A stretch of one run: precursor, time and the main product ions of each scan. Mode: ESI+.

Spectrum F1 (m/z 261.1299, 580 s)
|| M/Z || Abund ||
|| 261.1295 || 999 ||
|| 215.1071 || 55 ||
|| 192.8758 || 55 ||
|| 161.0972 || 72 ||
|| 152.1178 || 45 ||
|| 123.0853 || 87 ||
|| 80.0589 || 60 ||

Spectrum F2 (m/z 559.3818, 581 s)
|| M/Z || Abund ||
|| 559.3782 || 999 ||
|| 557.4673 || 44 ||
|| 515.3184 || 70 ||
|| 474.1628 || 45 ||
|| 419.1408 || 50 ||
|| 391.1757 || 42 ||
|| 372.2360 || 74 ||
|| 339.0001 || 44 ||
|| 331.1992 || 52 ||
|| 229.2083 || 47 ||
|| 205.0807 || 44 ||
|| 185.0764 || 44 ||
|| 125.0918 || 44 ||
|| 117.0936 || 102 ||

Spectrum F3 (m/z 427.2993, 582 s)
|| M/Z || Abund ||
|| 427.3042 || 999 ||
|| 411.1824 || 34 ||
|| 411.0792 || 38 ||
|| 384.7455 || 34 ||
|| 380.3019 || 34 ||
|| 371.2602 || 38 ||
|| 352.0946 || 41 ||
|| 321.2075 || 44 ||
|| 260.1317 || 32 ||
|| 259.8988 || 46 ||
|| 239.0973 || 63 ||
|| 206.0920 || 36 ||
|| 184.8828 || 41 ||
|| 90.9781 || 82 ||

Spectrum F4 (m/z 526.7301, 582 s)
|| M/Z || Abund ||
|| 524.3319 || 190 ||
|| 477.5334 || 67 ||
|| 471.3096 || 76 ||
|| 456.1386 || 72 ||
|| 358.0317 || 84 ||
|| 357.1514 || 74 ||
|| 356.1052 || 79 ||
|| 259.8594 || 101 ||
|| 208.9100 || 118 ||
|| 192.9057 || 67 ||
|| 191.9025 || 123 ||
|| 190.9715 || 89 ||
|| 190.9274 || 94 ||
|| 190.9008 || 999 ||

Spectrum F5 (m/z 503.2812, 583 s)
|| M/Z || Abund ||
|| 503.2805 || 999 ||
|| 501.3444 || 91 ||
|| 500.2585 || 40 ||
|| 459.8190 || 36 ||
|| 459.0955 || 52 ||
|| 457.2765 || 161 ||
|| 286.8089 || 36 ||
|| 284.1667 || 36 ||
|| 282.2860 || 38 ||
|| 262.1766 || 34 ||
|| 235.0457 || 37 ||
|| 151.0415 || 45 ||
|| 144.0887 || 33 ||
|| 113.8832 || 41 ||

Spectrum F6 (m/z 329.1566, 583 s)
|| M/Z || Abund ||
|| 329.1554 || 999 ||
|| 327.3424 || 72 ||
|| 327.1710 || 46 ||
|| 310.3062 || 38 ||
|| 285.1416 || 65 ||
|| 284.8176 || 107 ||
|| 282.2723 || 61 ||
|| 262.8929 || 50 ||
|| 204.9270 || 55 ||
|| 194.1155 || 48 ||
|| 160.0298 || 57 ||
|| 158.9650 || 42 ||
|| 133.0865 || 48 ||
|| 123.1171 || 46 ||

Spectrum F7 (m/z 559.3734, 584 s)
|| M/Z || Abund ||
|| 557.4294 || 716 ||
|| 557.3798 || 984 ||
|| 548.1787 || 567 ||
|| 515.3138 || 999 ||
|| 391.0611 || 477 ||
|| 376.9942 || 537 ||
|| 319.2024 || 492 ||
|| 294.3291 || 432 ||
|| 290.2436 || 641 ||
|| 234.1801 || 597 ||
|| 206.1343 || 462 ||
|| 190.9005 || 761 ||
|| 175.1290 || 567 ||
|| 89.0600 || 477 ||

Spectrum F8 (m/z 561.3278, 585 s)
|| M/Z || Abund ||
|| 561.3267 || 999 ||
|| 559.5143 || 395 ||
|| 559.3776 || 919 ||
|| 518.0230 || 43 ||
|| 515.3151 || 120 ||
|| 415.2313 || 49 ||
|| 357.1892 || 47 ||
|| 352.1042 || 46 ||
|| 327.3385 || 47 ||
|| 310.3095 || 150 ||
|| 299.3031 || 96 ||
|| 282.2804 || 197 ||
|| 98.9874 || 42 ||
|| 87.0424 || 68 ||

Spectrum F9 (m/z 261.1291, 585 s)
|| M/Z || Abund ||
|| 261.1306 || 999 ||
|| 243.1805 || 57 ||
|| 228.8962 || 64 ||
|| 220.1316 || 45 ||
|| 219.1248 || 74 ||
|| 175.0468 || 109 ||
|| 152.1124 || 57 ||
|| 90.9737 || 49 ||

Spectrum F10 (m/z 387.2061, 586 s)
|| M/Z || Abund ||
|| 385.2959 || 564 ||
|| 385.2567 || 999 ||
|| 371.2297 || 220 ||
|| 343.2083 || 152 ||
|| 341.1920 || 316 ||
|| 330.1591 || 96 ||
|| 304.9375 || 90 ||
|| 283.1484 || 186 ||
|| 275.1126 || 147 ||
|| 225.0430 || 169 ||
|| 218.9277 || 220 ||
|| 205.1241 || 113 ||
|| 161.1282 || 152 ||
|| 97.0644 || 147 ||

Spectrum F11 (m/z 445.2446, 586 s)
|| M/Z || Abund ||
|| 445.2383 || 999 ||
|| 443.3286 || 224 ||
|| 443.2406 || 66 ||
|| 442.9818 || 42 ||
|| 411.0895 || 58 ||
|| 399.2468 || 59 ||
|| 323.1149 || 35 ||
|| 315.2923 || 34 ||
|| 284.8072 || 57 ||
|| 221.1386 || 35 ||
|| 159.1175 || 36 ||
|| 109.0403 || 45 ||
|| 107.9698 || 69 ||
|| 84.0406 || 34 ||

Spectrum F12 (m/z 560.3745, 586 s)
|| M/Z || Abund ||
|| 560.3811 || 999 ||
|| 558.3549 || 176 ||
|| 557.4158 || 150 ||
|| 557.3511 || 134 ||
|| 533.2108 || 144 ||
|| 515.3173 || 390 ||
|| 469.3174 || 187 ||
|| 415.2297 || 134 ||
|| 392.9666 || 134 ||
|| 310.3088 || 304 ||
|| 308.3240 || 123 ||
|| 282.2762 || 246 ||
|| 168.0354 || 123 ||
|| 157.1305 || 187 ||

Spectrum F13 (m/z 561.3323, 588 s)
|| M/Z || Abund ||
|| 559.5168 || 281 ||
|| 559.3800 || 999 ||
|| 559.1939 || 54 ||
|| 515.3072 || 89 ||
|| 514.3174 || 55 ||
|| 459.2945 || 63 ||
|| 457.2875 || 73 ||
|| 457.2563 || 50 ||
|| 403.3194 || 47 ||
|| 350.7932 || 54 ||
|| 344.7622 || 62 ||
|| 310.3020 || 107 ||
|| 282.2791 || 252 ||
|| 180.8781 || 47 ||

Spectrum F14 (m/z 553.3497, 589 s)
|| M/Z || Abund ||
|| 553.3473 || 999 ||
|| 551.5111 || 150 ||
|| 551.3705 || 287 ||
|| 550.4191 || 114 ||
|| 538.5275 || 124 ||
|| 509.4109 || 97 ||
|| 495.2791 || 110 ||
|| 371.1093 || 107 ||
|| 355.0736 || 97 ||
|| 354.6653 || 90 ||
|| 285.8093 || 94 ||
|| 175.1246 || 100 ||
|| 164.9869 || 94 ||
|| 145.1031 || 107 ||

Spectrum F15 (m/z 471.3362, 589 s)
|| M/Z || Abund ||
|| 469.3740 || 749 ||
|| 469.3277 || 780 ||
|| 423.1565 || 687 ||
|| 336.3377 || 968 ||
|| 309.1501 || 749 ||
|| 251.0460 || 843 ||
|| 219.1389 || 749 ||
|| 218.9378 || 749 ||
|| 205.1045 || 999 ||
|| 190.9037 || 874 ||
|| 121.0960 || 687 ||
|| 107.9670 || 812 ||
|| 89.9912 || 843 ||
|| 81.0683 || 874 ||

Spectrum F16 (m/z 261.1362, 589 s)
|| M/Z || Abund ||
|| 210.8797 || 999 ||
|| 190.0950 || 799 ||
|| 189.0877 || 699 ||
|| 90.9782 || 866 ||

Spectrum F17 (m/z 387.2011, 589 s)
|| M/Z || Abund ||
|| 387.2014 || 999 ||
|| 385.2938 || 78 ||
|| 385.2566 || 297 ||
|| 385.1768 || 26 ||
|| 341.2014 || 53 ||
|| 339.3099 || 30 ||
|| 328.9696 || 41 ||
|| 327.2561 || 28 ||
|| 300.1597 || 37 ||
|| 267.9919 || 29 ||
|| 150.9275 || 25 ||
|| 133.0836 || 29 ||
|| 111.9488 || 31 ||
|| 80.9471 || 39 ||

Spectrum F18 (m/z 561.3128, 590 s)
|| M/Z || Abund ||
|| 559.5172 || 245 ||
|| 559.3818 || 999 ||
|| 551.8126 || 42 ||
|| 515.3176 || 109 ||
|| 503.3068 || 34 ||
|| 469.3375 || 32 ||
|| 429.0073 || 35 ||
|| 407.1481 || 34 ||
|| 310.3159 || 135 ||
|| 282.2781 || 172 ||
|| 200.1214 || 34 ||
|| 87.0428 || 32 ||

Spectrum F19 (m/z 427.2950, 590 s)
|| M/Z || Abund ||
|| 427.3007 || 999 ||
|| 425.2651 || 63 ||
|| 425.2181 || 52 ||
|| 425.1754 || 27 ||
|| 424.9501 || 45 ||
|| 424.3163 || 28 ||
|| 409.3806 || 25 ||
|| 381.2925 || 27 ||
|| 336.2492 || 32 ||
|| 311.2962 || 30 ||
|| 179.0030 || 31 ||
|| 165.0754 || 44 ||
|| 139.0391 || 40 ||
|| 90.9756 || 159 ||

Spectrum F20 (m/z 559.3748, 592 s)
|| M/Z || Abund ||
|| 559.3793 || 999 ||
|| 557.3705 || 98 ||
|| 556.3572 || 82 ||
|| 516.3210 || 58 ||
|| 515.3142 || 100 ||
|| 469.3172 || 60 ||
|| 392.0129 || 51 ||
|| 369.7884 || 46 ||
|| 226.9520 || 42 ||
|| 208.9781 || 45 ||
|| 203.1216 || 76 ||
|| 198.1257 || 42 ||
|| 190.9025 || 64 ||
|| 184.8896 || 69 ||

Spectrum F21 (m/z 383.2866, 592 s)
|| M/Z || Abund ||
|| 381.2417 || 346 ||
|| 381.1860 || 285 ||
|| 372.3588 || 263 ||
|| 338.3454 || 999 ||
|| 337.2108 || 165 ||
|| 309.1664 || 203 ||
|| 215.0818 || 203 ||
|| 204.0912 || 188 ||
|| 198.1795 || 173 ||
|| 139.0354 || 188 ||
|| 114.0876 || 150 ||
|| 109.0647 || 173 ||
|| 101.9623 || 210 ||
|| 87.0423 || 368 ||

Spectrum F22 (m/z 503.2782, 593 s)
|| M/Z || Abund ||
|| 503.2814 || 999 ||
|| 501.3886 || 87 ||
|| 501.3431 || 58 ||
|| 458.2776 || 35 ||
|| 458.0861 || 30 ||
|| 457.2877 || 105 ||
|| 427.1530 || 43 ||
|| 341.1970 || 35 ||
|| 246.9798 || 29 ||
|| 241.0975 || 30 ||
|| 190.8937 || 31 ||
|| 165.0161 || 30 ||
|| 151.0738 || 37 ||
|| 80.9473 || 36 ||

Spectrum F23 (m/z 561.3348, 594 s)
|| M/Z || Abund ||
|| 559.5124 || 355 ||
|| 559.3821 || 999 ||
|| 525.2667 || 48 ||
|| 515.3215 || 209 ||
|| 469.3124 || 48 ||
|| 457.2740 || 52 ||
|| 330.8479 || 57 ||
|| 310.3106 || 247 ||
|| 299.3052 || 57 ||
|| 293.2164 || 58 ||
|| 282.2779 || 80 ||
|| 253.1584 || 49 ||
|| 178.7904 || 52 ||
|| 158.9708 || 48 ||

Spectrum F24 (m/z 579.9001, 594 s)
|| M/Z || Abund ||
|| 577.4112 || 999 ||
|| 577.3766 || 753 ||
|| 576.4123 || 688 ||
|| 559.8752 || 540 ||
|| 557.1064 || 622 ||
|| 529.3135 || 475 ||
|| 445.2367 || 491 ||
|| 429.2952 || 459 ||
|| 399.2348 || 524 ||
|| 354.9663 || 459 ||
|| 281.2732 || 508 ||
|| 118.0976 || 459 ||
|| 115.0815 || 639 ||
|| 87.0427 || 901 ||

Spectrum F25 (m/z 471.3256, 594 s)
|| M/Z || Abund ||
|| 471.3307 || 999 ||
|| 469.4029 || 66 ||
|| 469.3211 || 84 ||
|| 468.4173 || 38 ||
|| 468.2739 || 38 ||
|| 410.2174 || 48 ||
|| 402.2734 || 48 ||
|| 386.9833 || 57 ||
|| 363.1626 || 77 ||
|| 275.9915 || 38 ||
|| 229.1971 || 44 ||
|| 203.1859 || 59 ||
|| 124.0764 || 36 ||
|| 80.9501 || 83 ||

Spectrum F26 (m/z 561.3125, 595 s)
|| M/Z || Abund ||
|| 559.5218 || 296 ||
|| 559.3839 || 999 ||
|| 559.1383 || 52 ||
|| 533.3275 || 57 ||
|| 532.6460 || 44 ||
|| 516.3237 || 55 ||
|| 515.3243 || 75 ||
|| 507.3528 || 52 ||
|| 423.8807 || 44 ||
|| 379.0095 || 49 ||
|| 312.9699 || 45 ||
|| 312.3008 || 42 ||
|| 310.3038 || 84 ||
|| 282.2793 || 74 ||

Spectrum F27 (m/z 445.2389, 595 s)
|| M/Z || Abund ||
|| 445.2402 || 999 ||
|| 443.2965 || 126 ||
|| 442.2715 || 53 ||
|| 399.2248 || 36 ||
|| 393.2506 || 40 ||
|| 384.9940 || 38 ||
|| 379.0132 || 62 ||
|| 244.0197 || 32 ||
|| 183.0611 || 45 ||
|| 172.9664 || 36 ||
|| 145.1049 || 30 ||
|| 107.9654 || 78 ||
|| 80.9533 || 44 ||
|| 76.9599 || 36 ||

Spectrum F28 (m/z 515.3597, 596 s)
|| M/Z || Abund ||
|| 513.5056 || 811 ||
|| 513.4005 || 999 ||
|| 513.1977 || 603 ||
|| 512.4893 || 603 ||
|| 510.1414 || 603 ||
|| 509.1317 || 566 ||
|| 472.3089 || 697 ||
|| 469.3235 || 490 ||
|| 221.1107 || 471 ||
|| 215.0674 || 679 ||
|| 181.9504 || 453 ||
|| 161.0749 || 453 ||
|| 89.0603 || 453 ||
|| 84.0477 || 792 ||

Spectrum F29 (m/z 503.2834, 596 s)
|| M/Z || Abund ||
|| 503.2827 || 999 ||
|| 501.3381 || 184 ||
|| 480.8080 || 37 ||
|| 474.2727 || 32 ||
|| 465.9843 || 33 ||
|| 458.3031 || 42 ||
|| 457.2829 || 62 ||
|| 437.2487 || 39 ||
|| 411.2610 || 68 ||
|| 268.1700 || 43 ||
|| 141.0672 || 42 ||
|| 138.9948 || 42 ||
|| 133.0868 || 47 ||
|| 120.0886 || 35 ||

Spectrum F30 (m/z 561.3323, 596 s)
|| M/Z || Abund ||
|| 561.3256 || 999 ||
|| 559.5193 || 343 ||
|| 559.3772 || 794 ||
|| 559.3257 || 106 ||
|| 540.4171 || 36 ||
|| 534.9697 || 32 ||
|| 515.3219 || 71 ||
|| 347.3486 || 30 ||
|| 328.0843 || 29 ||
|| 325.3261 || 32 ||
|| 310.3145 || 55 ||
|| 282.2761 || 79 ||
|| 140.0672 || 29 ||
|| 80.9362 || 32 ||

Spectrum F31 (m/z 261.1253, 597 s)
|| M/Z || Abund ||
|| 200.9683 || 500 ||
|| 158.9922 || 400 ||
|| 145.0821 || 624 ||
|| 140.0697 || 724 ||
|| 90.9751 || 999 ||

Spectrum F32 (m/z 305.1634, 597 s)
|| M/Z || Abund ||
|| 303.1407 || 999 ||
|| 303.0974 || 430 ||
|| 257.1453 || 399 ||
|| 257.0718 || 384 ||
|| 215.1188 || 292 ||
|| 188.0191 || 399 ||
|| 183.0823 || 307 ||
|| 170.9608 || 369 ||
|| 164.0025 || 538 ||

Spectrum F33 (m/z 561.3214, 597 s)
|| M/Z || Abund ||
|| 561.3267 || 999 ||
|| 559.5262 || 245 ||
|| 559.3788 || 690 ||
|| 559.2529 || 46 ||
|| 559.1133 || 46 ||
|| 515.3281 || 55 ||
|| 457.2715 || 51 ||
|| 395.1658 || 39 ||
|| 354.9883 || 50 ||
|| 310.3145 || 94 ||
|| 282.2773 || 146 ||
|| 226.9536 || 35 ||
|| 212.2414 || 34 ||
|| 209.0007 || 34 ||

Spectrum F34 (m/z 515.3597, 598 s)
|| M/Z || Abund ||
|| 515.3578 || 999 ||
|| 513.7994 || 45 ||
|| 513.4737 || 35 ||
|| 513.3362 || 76 ||
|| 497.5434 || 44 ||
|| 496.4944 || 39 ||
|| 396.6964 || 36 ||
|| 257.2616 || 35 ||
|| 256.2647 || 44 ||
|| 246.1187 || 36 ||
|| 242.1124 || 44 ||
|| 236.0658 || 37 ||
|| 190.9037 || 42 ||
|| 181.9494 || 117 ||

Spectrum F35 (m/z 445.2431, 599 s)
|| M/Z || Abund ||
|| 445.2417 || 999 ||
|| 443.3320 || 141 ||
|| 443.2982 || 141 ||
|| 443.1729 || 41 ||
|| 400.2357 || 62 ||
|| 399.2309 || 98 ||
|| 341.1943 || 52 ||
|| 275.8860 || 45 ||
|| 251.8998 || 73 ||
|| 242.8476 || 53 ||
|| 217.0674 || 36 ||
|| 190.9700 || 33 ||
|| 133.0917 || 33 ||
|| 115.0754 || 41 ||

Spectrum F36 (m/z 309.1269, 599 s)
|| M/Z || Abund ||
|| 307.1848 || 425 ||
|| 289.1363 || 555 ||
|| 269.3061 || 333 ||
|| 268.3036 || 999 ||
|| 249.1074 || 388 ||
|| 233.2296 || 407 ||
|| 221.0825 || 388 ||
|| 123.1077 || 629 ||
|| 111.1159 || 388 ||
|| 99.1154 || 518 ||
|| 83.0867 || 943 ||

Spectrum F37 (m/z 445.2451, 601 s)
|| M/Z || Abund ||
|| 445.2416 || 999 ||
|| 443.3368 || 173 ||
|| 443.2977 || 238 ||
|| 442.2132 || 45 ||
|| 400.2354 || 28 ||
|| 399.2436 || 120 ||
|| 336.9219 || 26 ||
|| 330.8232 || 28 ||
|| 278.8102 || 39 ||
|| 245.1107 || 50 ||
|| 212.1615 || 50 ||
|| 141.1572 || 51 ||
|| 107.9661 || 132 ||
|| 107.9465 || 48 ||

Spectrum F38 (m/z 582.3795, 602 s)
|| M/Z || Abund ||
|| 579.8908 || 477 ||
|| 579.5494 || 513 ||
|| 562.4131 || 324 ||
|| 559.3654 || 360 ||
|| 475.9755 || 279 ||
|| 472.7885 || 270 ||
|| 313.3155 || 495 ||
|| 310.3081 || 378 ||
|| 307.3271 || 324 ||
|| 296.3024 || 693 ||
|| 248.8564 || 306 ||
|| 200.1360 || 459 ||
|| 87.0430 || 819 ||
|| 80.9495 || 999 ||

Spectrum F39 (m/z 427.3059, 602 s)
|| M/Z || Abund ||
|| 427.3011 || 999 ||
|| 425.2845 || 139 ||
|| 386.1799 || 44 ||
|| 372.1594 || 48 ||
|| 328.9417 || 73 ||
|| 269.1598 || 44 ||
|| 250.9565 || 53 ||
|| 249.0581 || 58 ||
|| 231.0951 || 59 ||
|| 190.8987 || 73 ||
|| 174.0239 || 48 ||
|| 157.0437 || 44 ||
|| 147.0020 || 53 ||
|| 90.9819 || 92 ||

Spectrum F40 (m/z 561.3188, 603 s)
|| M/Z || Abund ||
|| 561.3257 || 998 ||
|| 559.5172 || 492 ||
|| 559.3790 || 999 ||
|| 559.1880 || 48 ||
|| 558.8381 || 65 ||
|| 536.8635 || 51 ||
|| 517.3278 || 61 ||
|| 515.3076 || 88 ||
|| 461.2013 || 49 ||
|| 282.2797 || 138 ||
|| 227.0902 || 52 ||
|| 203.1736 || 51 ||
|| 90.9717 || 48 ||
|| 89.0589 || 51 ||

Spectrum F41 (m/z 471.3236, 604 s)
|| M/Z || Abund ||
|| 471.3293 || 999 ||
|| 468.4641 || 39 ||
|| 468.4303 || 42 ||
|| 468.3598 || 33 ||
|| 468.2589 || 41 ||
|| 304.9729 || 34 ||
|| 258.8278 || 29 ||
|| 230.2485 || 48 ||
|| 228.9550 || 32 ||
|| 222.9666 || 33 ||
|| 187.8947 || 32 ||
|| 184.8942 || 42 ||
|| 139.9696 || 38 ||
|| 80.9491 || 61 ||

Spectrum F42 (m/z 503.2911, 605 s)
|| M/Z || Abund ||
|| 503.2843 || 999 ||
|| 501.3510 || 37 ||
|| 501.3122 || 38 ||
|| 458.2678 || 27 ||
|| 457.2809 || 39 ||
|| 457.2534 || 31 ||
|| 411.2765 || 34 ||
|| 368.1714 || 24 ||
|| 341.1883 || 31 ||
|| 340.8110 || 22 ||
|| 336.9886 || 24 ||
|| 301.0022 || 27 ||
|| 219.0573 || 29 ||
|| 125.1522 || 31 ||

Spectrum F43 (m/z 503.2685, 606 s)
|| M/Z || Abund ||
|| 501.3804 || 599 ||
|| 501.3060 || 449 ||
|| 458.2846 || 982 ||
|| 457.2839 || 999 ||
|| 457.2268 || 399 ||
|| 437.1905 || 500 ||
|| 411.2718 || 416 ||
|| 399.2406 || 666 ||
|| 364.9751 || 416 ||
|| 336.9847 || 449 ||
|| 268.9986 || 500 ||
|| 218.1046 || 500 ||
|| 215.1301 || 616 ||
|| 99.0704 || 816 ||

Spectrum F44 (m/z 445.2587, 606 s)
|| M/Z || Abund ||
|| 443.3334 || 999 ||
|| 443.3062 || 497 ||
|| 443.2218 || 201 ||
|| 442.0294 || 160 ||
|| 400.2385 || 177 ||
|| 400.1972 || 118 ||
|| 399.2408 || 526 ||
|| 286.9975 || 154 ||
|| 281.0999 || 118 ||
|| 279.1142 || 148 ||
|| 275.8763 || 130 ||
|| 125.0190 || 189 ||
|| 118.9712 || 136 ||
|| 107.9395 || 148 ||

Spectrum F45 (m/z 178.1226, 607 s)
|| M/Z || Abund ||
|| 178.1201 || 999 ||
|| 138.0704 || 62 ||
|| 136.1079 || 112 ||
|| 121.0925 || 64 ||
|| 119.0513 || 120 ||
|| 91.0541 || 142 ||

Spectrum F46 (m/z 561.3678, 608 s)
|| M/Z || Abund ||
|| 559.8655 || 97 ||
|| 559.5151 || 528 ||
|| 559.3807 || 999 ||
|| 559.3110 || 50 ||
|| 543.7385 || 43 ||
|| 516.3107 || 60 ||
|| 515.3194 || 111 ||
|| 400.4127 || 54 ||
|| 310.3118 || 94 ||
|| 282.2794 || 120 ||
|| 167.0716 || 44 ||
|| 162.9981 || 39 ||
|| 162.9052 || 43 ||
|| 160.8966 || 44 ||

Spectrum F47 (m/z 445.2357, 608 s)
|| M/Z || Abund ||
|| 445.2406 || 999 ||
|| 443.3286 || 179 ||
|| 443.3002 || 260 ||
|| 399.2370 || 353 ||
|| 378.2297 || 52 ||
|| 252.9647 || 50 ||
|| 216.9235 || 46 ||
|| 206.1150 || 41 ||
|| 204.9902 || 45 ||
|| 184.0727 || 83 ||
|| 177.0029 || 74 ||
|| 140.0654 || 43 ||
|| 107.9669 || 55 ||
|| 91.0243 || 79 ||

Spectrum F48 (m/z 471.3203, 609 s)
|| M/Z || Abund ||
|| 469.4096 || 360 ||
|| 469.3177 || 278 ||
|| 469.2041 || 319 ||
|| 468.4199 || 999 ||
|| 468.3596 || 412 ||
|| 426.9859 || 402 ||
|| 410.9836 || 257 ||
|| 406.1372 || 309 ||
|| 353.2549 || 278 ||
|| 304.0299 || 319 ||
|| 283.1758 || 278 ||
|| 225.1298 || 340 ||
|| 200.9712 || 268 ||
|| 90.9746 || 350 ||

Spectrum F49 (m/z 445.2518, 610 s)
|| M/Z || Abund ||
|| 443.3359 || 999 ||
|| 443.3081 || 903 ||
|| 425.4153 || 155 ||
|| 399.2308 || 784 ||
|| 377.2272 || 185 ||
|| 356.1458 || 259 ||
|| 321.1472 || 148 ||
|| 305.1721 || 141 ||
|| 233.0372 || 303 ||
|| 190.8919 || 141 ||
|| 108.9616 || 200 ||
|| 107.9670 || 303 ||
|| 95.0874 || 170 ||
|| 85.0755 || 215 ||

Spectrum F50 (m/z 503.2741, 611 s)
|| M/Z || Abund ||
|| 501.3786 || 715 ||
|| 501.3344 || 999 ||
|| 501.2123 || 432 ||
|| 495.0866 || 592 ||
|| 475.2862 || 358 ||
|| 459.2183 || 321 ||
|| 458.2957 || 321 ||
|| 457.2687 || 802 ||
|| 437.1978 || 962 ||
|| 336.9760 || 321 ||
|| 329.2004 || 321 ||
|| 281.0536 || 382 ||
|| 219.1046 || 456 ||
|| 194.0458 || 321 ||

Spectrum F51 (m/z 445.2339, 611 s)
|| M/Z || Abund ||
|| 443.3331 || 887 ||
|| 443.2972 || 999 ||
|| 443.2265 || 177 ||
|| 404.9744 || 177 ||
|| 399.2349 || 519 ||
|| 341.1941 || 381 ||
|| 333.2070 || 217 ||
|| 310.1025 || 230 ||
|| 285.1295 || 184 ||
|| 278.9879 || 230 ||
|| 239.0137 || 177 ||
|| 209.1165 || 191 ||
|| 190.9757 || 237 ||
|| 125.9598 || 171 ||

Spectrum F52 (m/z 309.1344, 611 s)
|| M/Z || Abund ||
|| 309.1314 || 999 ||
|| 307.1565 || 82 ||
|| 307.1122 || 90 ||
|| 268.9868 || 47 ||
|| 268.2986 || 73 ||
|| 252.0693 || 54 ||
|| 233.1091 || 49 ||
|| 185.0910 || 52 ||
|| 180.0036 || 47 ||
|| 172.9808 || 40 ||
|| 158.9865 || 38 ||
|| 135.1172 || 45 ||
|| 113.0980 || 54 ||
|| 82.9447 || 45 ||

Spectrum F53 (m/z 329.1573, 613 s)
|| M/Z || Abund ||
|| 329.1569 || 999 ||
|| 327.2427 || 50 ||
|| 299.1075 || 50 ||
|| 285.0888 || 72 ||
|| 283.1573 || 106 ||
|| 261.0913 || 62 ||
|| 248.9744 || 95 ||
|| 233.9639 || 72 ||
|| 184.8802 || 50 ||
|| 162.9977 || 54 ||
|| 162.1295 || 85 ||
|| 158.9645 || 207 ||
|| 87.0426 || 50 ||
|| 80.9488 || 42 ||

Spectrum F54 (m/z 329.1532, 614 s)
|| M/Z || Abund ||
|| 329.1562 || 999 ||
|| 327.2331 || 61 ||
|| 327.2066 || 48 ||
|| 310.3118 || 30 ||
|| 283.1492 || 62 ||
|| 272.8647 || 36 ||
|| 262.9326 || 42 ||
|| 238.1179 || 29 ||
|| 207.1277 || 33 ||
|| 191.9002 || 28 ||
|| 190.9021 || 44 ||
|| 162.9039 || 39 ||
|| 158.9581 || 57 ||
|| 90.9770 || 187 ||

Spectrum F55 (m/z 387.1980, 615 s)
|| M/Z || Abund ||
|| 387.1988 || 999 ||
|| 385.2554 || 220 ||
|| 384.2386 || 19 ||
|| 345.0571 || 20 ||
|| 341.1984 || 82 ||
|| 339.2220 || 26 ||
|| 320.8813 || 24 ||
|| 318.9833 || 21 ||
|| 283.1516 || 22 ||
|| 261.0741 || 22 ||
|| 216.9265 || 21 ||
|| 187.0555 || 24 ||
|| 107.9636 || 26 ||
|| 82.9466 || 21 ||

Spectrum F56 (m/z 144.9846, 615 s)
|| M/Z || Abund ||
|| 144.9813 || 475 ||
|| 131.9618 || 675 ||
|| 121.9660 || 999 ||
|| 104.0456 || 32 ||
|| 103.9557 || 68 ||

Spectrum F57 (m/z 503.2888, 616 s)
|| M/Z || Abund ||
|| 503.2815 || 999 ||
|| 501.3871 || 59 ||
|| 501.3474 || 84 ||
|| 500.3573 || 54 ||
|| 457.2754 || 307 ||
|| 449.3773 || 44 ||
|| 445.2496 || 50 ||
|| 438.1964 || 45 ||
|| 401.1904 || 45 ||
|| 399.2313 || 60 ||
|| 348.1087 || 45 ||
|| 248.9711 || 44 ||
|| 173.1237 || 54 ||
|| 151.1028 || 42 ||

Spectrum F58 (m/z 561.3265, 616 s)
|| M/Z || Abund ||
|| 561.3232 || 999 ||
|| 559.5180 || 366 ||
|| 559.3805 || 693 ||
|| 515.3215 || 160 ||
|| 473.2716 || 34 ||
|| 457.2760 || 34 ||
|| 349.2935 || 39 ||
|| 310.3102 || 92 ||
|| 308.2809 || 34 ||
|| 303.1148 || 31 ||
|| 282.2758 || 57 ||
|| 226.9497 || 32 ||
|| 161.1180 || 30 ||
|| 90.9749 || 59 ||

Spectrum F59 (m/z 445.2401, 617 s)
|| M/Z || Abund ||
|| 445.2395 || 999 ||
|| 443.3240 || 150 ||
|| 443.3011 || 151 ||
|| 443.2548 || 68 ||
|| 442.2806 || 30 ||
|| 399.2327 || 63 ||
|| 371.1319 || 44 ||
|| 341.1877 || 33 ||
|| 341.0525 || 44 ||
|| 276.1273 || 27 ||
|| 223.1108 || 25 ||
|| 215.9465 || 28 ||
|| 107.9641 || 46 ||
|| 77.0043 || 41 ||

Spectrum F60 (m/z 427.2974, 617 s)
|| M/Z || Abund ||
|| 427.3028 || 999 ||
|| 425.2985 || 38 ||
|| 412.3537 || 39 ||
|| 409.3026 || 39 ||
|| 407.1573 || 36 ||
|| 368.9960 || 34 ||
|| 323.9594 || 48 ||
|| 319.0016 || 51 ||
|| 287.1604 || 45 ||
|| 259.9787 || 34 ||
|| 182.8457 || 38 ||
|| 101.0592 || 46 ||
|| 90.9734 || 120 ||
|| 80.9493 || 41 ||

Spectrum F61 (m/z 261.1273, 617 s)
|| M/Z || Abund ||
|| 261.1309 || 999 ||
|| 90.9776 || 56 ||

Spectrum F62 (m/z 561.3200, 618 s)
|| M/Z || Abund ||
|| 561.3237 || 999 ||
|| 559.5230 || 407 ||
|| 559.3808 || 640 ||
|| 515.3241 || 124 ||
|| 458.2821 || 55 ||
|| 422.9454 || 38 ||
|| 399.2375 || 60 ||
|| 357.1942 || 44 ||
|| 335.2256 || 46 ||
|| 311.1821 || 50 ||
|| 310.3236 || 37 ||
|| 282.2872 || 39 ||
|| 282.0163 || 51 ||
|| 226.9516 || 49 ||

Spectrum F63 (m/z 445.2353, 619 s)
|| M/Z || Abund ||
|| 445.2409 || 999 ||
|| 443.3349 || 261 ||
|| 443.2979 || 202 ||
|| 399.2315 || 63 ||
|| 353.2252 || 26 ||
|| 262.1380 || 42 ||
|| 247.0897 || 27 ||
|| 244.8452 || 36 ||
|| 221.0324 || 34 ||
|| 192.0668 || 27 ||
|| 174.9122 || 37 ||
|| 158.9671 || 50 ||
|| 139.0713 || 26 ||
|| 80.9463 || 30 ||

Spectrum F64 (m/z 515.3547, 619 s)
|| M/Z || Abund ||
|| 515.3531 || 999 ||
|| 513.5102 || 49 ||
|| 469.3160 || 46 ||
|| 457.7963 || 44 ||
|| 431.2537 || 45 ||
|| 379.1656 || 35 ||
|| 348.9854 || 37 ||
|| 348.0111 || 35 ||
|| 257.8775 || 37 ||
|| 241.0358 || 38 ||
|| 235.9805 || 45 ||
|| 176.0372 || 37 ||
|| 89.0603 || 37 ||
|| 80.9483 || 58 ||

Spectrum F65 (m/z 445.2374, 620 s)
|| M/Z || Abund ||
|| 445.2423 || 999 ||
|| 443.3352 || 143 ||
|| 443.2940 || 156 ||
|| 419.9894 || 34 ||
|| 400.2426 || 48 ||
|| 399.2324 || 100 ||
|| 381.9232 || 29 ||
|| 371.2291 || 33 ||
|| 353.6749 || 35 ||
|| 341.1909 || 37 ||
|| 302.8364 || 29 ||
|| 184.0727 || 54 ||
|| 107.9668 || 77 ||
|| 100.9191 || 33 ||

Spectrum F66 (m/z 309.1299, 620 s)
|| M/Z || Abund ||
|| 309.1316 || 999 ||
|| 302.8922 || 56 ||
|| 291.1927 || 73 ||
|| 268.1860 || 53 ||
|| 243.0577 || 56 ||
|| 237.1059 || 53 ||
|| 175.0302 || 98 ||
|| 139.1540 || 64 ||
|| 107.9659 || 51 ||
|| 90.9745 || 51 ||

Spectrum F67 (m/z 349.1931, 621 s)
|| M/Z || Abund ||
|| 347.1276 || 422 ||
|| 323.9637 || 555 ||
|| 305.1584 || 688 ||
|| 280.9781 || 621 ||
|| 265.1395 || 666 ||
|| 263.1493 || 621 ||
|| 243.1369 || 444 ||
|| 221.1089 || 555 ||
|| 215.0237 || 999 ||
|| 193.1176 || 466 ||
|| 189.1678 || 510 ||
|| 183.1890 || 444 ||
|| 123.9397 || 444 ||
|| 109.0777 || 732 ||

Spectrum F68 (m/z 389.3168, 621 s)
|| M/Z || Abund ||
|| 387.1988 || 999 ||
|| 341.1969 || 331 ||
|| 331.1825 || 56 ||
|| 319.9933 || 38 ||
|| 307.9620 || 38 ||
|| 283.1510 || 43 ||
|| 254.9763 || 38 ||
|| 218.1902 || 63 ||
|| 217.0390 || 50 ||
|| 184.9789 || 41 ||
|| 158.9621 || 34 ||
|| 155.0607 || 36 ||
|| 92.0550 || 43 ||
|| 80.9453 || 49 ||

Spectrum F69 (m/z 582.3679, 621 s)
|| M/Z || Abund ||
|| 582.3663 || 999 ||
|| 579.8937 || 68 ||
|| 579.3510 || 68 ||
|| 572.3514 || 73 ||
|| 559.8649 || 87 ||
|| 532.9568 || 73 ||
|| 525.2278 || 68 ||
|| 522.7868 || 84 ||
|| 517.0121 || 71 ||
|| 491.2471 || 71 ||
|| 391.9774 || 68 ||
|| 270.9216 || 76 ||
|| 249.0123 || 76 ||
|| 90.9744 || 71 ||

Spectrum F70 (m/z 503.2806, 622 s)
|| M/Z || Abund ||
|| 503.2835 || 999 ||
|| 501.3353 || 125 ||
|| 500.4138 || 35 ||
|| 458.2792 || 55 ||
|| 457.2740 || 101 ||
|| 456.7164 || 32 ||
|| 438.1952 || 26 ||
|| 437.1935 || 71 ||
|| 427.0350 || 24 ||
|| 416.2056 || 28 ||
|| 399.2435 || 53 ||
|| 261.2648 || 28 ||
|| 233.1711 || 26 ||
|| 144.1073 || 25 ||

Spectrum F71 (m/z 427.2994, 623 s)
|| M/Z || Abund ||
|| 427.3028 || 999 ||
|| 425.2850 || 22 ||
|| 424.9170 || 25 ||
|| 362.6864 || 25 ||
|| 358.9417 || 30 ||
|| 343.2574 || 30 ||
|| 299.2524 || 34 ||
|| 190.8958 || 59 ||
|| 183.0629 || 22 ||
|| 181.0582 || 26 ||
|| 162.9947 || 36 ||
|| 128.9573 || 26 ||
|| 123.1131 || 29 ||
|| 90.9767 || 88 ||

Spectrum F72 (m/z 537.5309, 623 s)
|| M/Z || Abund ||
|| 537.5389 || 692 ||
|| 535.3108 || 75 ||
|| 489.8198 || 83 ||
|| 457.9061 || 122 ||
|| 453.7816 || 96 ||
|| 336.8166 || 83 ||
|| 317.7102 || 94 ||
|| 299.3073 || 312 ||
|| 283.2817 || 258 ||
|| 282.2812 || 999 ||
|| 281.2953 || 112 ||
|| 174.0460 || 75 ||
|| 165.0328 || 73 ||
|| 80.9472 || 112 ||

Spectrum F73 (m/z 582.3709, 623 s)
|| M/Z || Abund ||
|| 582.3680 || 999 ||
|| 579.3552 || 162 ||
|| 579.2267 || 112 ||
|| 563.5098 || 91 ||
|| 515.3449 || 112 ||
|| 501.3224 || 78 ||
|| 437.0852 || 122 ||
|| 392.0383 || 94 ||
|| 386.9865 || 97 ||
|| 375.2029 || 75 ||
|| 375.1464 || 100 ||
|| 285.1405 || 94 ||
|| 247.0754 || 115 ||
|| 133.0836 || 100 ||

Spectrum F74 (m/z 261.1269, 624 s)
|| M/Z || Abund ||
|| 261.1286 || 999 ||
|| 259.1203 || 37 ||
|| 219.1334 || 45 ||
|| 189.0942 || 62 ||
|| 169.0791 || 64 ||
|| 138.1044 || 47 ||
|| 127.9722 || 45 ||
|| 90.9770 || 158 ||

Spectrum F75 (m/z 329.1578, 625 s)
|| M/Z || Abund ||
|| 329.1554 || 999 ||
|| 327.2171 || 73 ||
|| 305.0012 || 53 ||
|| 301.1749 || 90 ||
|| 290.7618 || 55 ||
|| 283.1518 || 59 ||
|| 268.2893 || 50 ||
|| 236.7482 || 69 ||
|| 213.1073 || 55 ||
|| 198.1532 || 55 ||
|| 175.0299 || 52 ||
|| 147.9976 || 55 ||
|| 130.9969 || 52 ||
|| 90.9761 || 327 ||

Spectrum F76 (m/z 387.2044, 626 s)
|| M/Z || Abund ||
|| 387.2003 || 999 ||
|| 385.2562 || 269 ||
|| 384.8485 || 22 ||
|| 341.1949 || 70 ||
|| 340.3590 || 25 ||
|| 318.9951 || 53 ||
|| 302.9445 || 29 ||
|| 226.0669 || 32 ||
|| 222.9793 || 22 ||
|| 190.8965 || 21 ||
|| 151.0964 || 39 ||
|| 135.0055 || 29 ||
|| 125.0230 || 22 ||
|| 90.9725 || 23 ||

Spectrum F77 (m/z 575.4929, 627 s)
|| M/Z || Abund ||
|| 575.5013 || 172 ||
|| 573.8394 || 78 ||
|| 573.5046 || 180 ||
|| 573.3596 || 999 ||
|| 572.2152 || 78 ||
|| 494.3203 || 75 ||
|| 440.1889 || 86 ||
|| 437.0845 || 100 ||
|| 387.2376 || 89 ||
|| 371.1643 || 89 ||
|| 339.1531 || 117 ||
|| 316.7049 || 75 ||
|| 178.0108 || 105 ||
|| 87.0436 || 78 ||

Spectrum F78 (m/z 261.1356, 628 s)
|| M/Z || Abund ||
|| 230.8649 || 453 ||
|| 217.1608 || 999 ||

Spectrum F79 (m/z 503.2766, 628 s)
|| M/Z || Abund ||
|| 503.2820 || 999 ||
|| 501.3719 || 97 ||
|| 501.3327 || 93 ||
|| 501.2744 || 44 ||
|| 501.1985 || 43 ||
|| 500.9946 || 78 ||
|| 464.9542 || 44 ||
|| 457.2730 || 44 ||
|| 399.1086 || 43 ||
|| 383.0134 || 41 ||
|| 331.1491 || 48 ||
|| 315.0896 || 44 ||
|| 313.0746 || 54 ||
|| 142.0537 || 44 ||

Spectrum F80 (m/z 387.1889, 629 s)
|| M/Z || Abund ||
|| 385.2911 || 830 ||
|| 385.2602 || 999 ||
|| 385.1327 || 96 ||
|| 384.9831 || 119 ||
|| 341.9651 || 119 ||
|| 341.2008 || 315 ||
|| 299.1491 || 91 ||
|| 283.1547 || 196 ||
|| 216.9226 || 78 ||
|| 181.0141 || 87 ||
|| 174.0671 || 82 ||
|| 140.9735 || 123 ||

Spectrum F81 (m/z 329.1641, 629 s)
|| M/Z || Abund ||
|| 299.1454 || 421 ||
|| 297.0777 || 315 ||
|| 283.1565 || 858 ||
|| 269.2117 || 508 ||
|| 259.1237 || 438 ||
|| 175.1539 || 718 ||
|| 149.1372 || 315 ||
|| 125.1330 || 508 ||
|| 90.9772 || 999 ||
|| 87.0488 || 526 ||

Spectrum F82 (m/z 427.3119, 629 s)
|| M/Z || Abund ||
|| 425.2904 || 215 ||
|| 425.2486 || 204 ||
|| 403.1538 || 376 ||
|| 383.2366 || 172 ||
|| 358.9529 || 172 ||
|| 357.1908 || 258 ||
|| 260.7268 || 462 ||
|| 246.9618 || 225 ||
|| 244.2019 || 268 ||
|| 191.0072 || 204 ||
|| 90.9773 || 999 ||

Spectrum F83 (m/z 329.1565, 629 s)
|| M/Z || Abund ||
|| 329.1582 || 999 ||
|| 327.2514 || 64 ||
|| 327.2103 || 66 ||
|| 327.1761 || 54 ||
|| 310.9720 || 50 ||
|| 284.1528 || 60 ||
|| 283.1088 || 77 ||
|| 282.2778 || 48 ||
|| 244.8897 || 54 ||
|| 227.8823 || 64 ||
|| 205.0420 || 48 ||
|| 158.9632 || 50 ||
|| 144.9882 || 77 ||
|| 90.9750 || 131 ||

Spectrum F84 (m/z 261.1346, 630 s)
|| M/Z || Abund ||
|| 204.9865 || 426 ||
|| 90.9752 || 999 ||

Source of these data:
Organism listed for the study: Homo sapiens
MS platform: maXis
Study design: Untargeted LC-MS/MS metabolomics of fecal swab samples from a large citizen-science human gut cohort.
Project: AmericanGut3K dataset
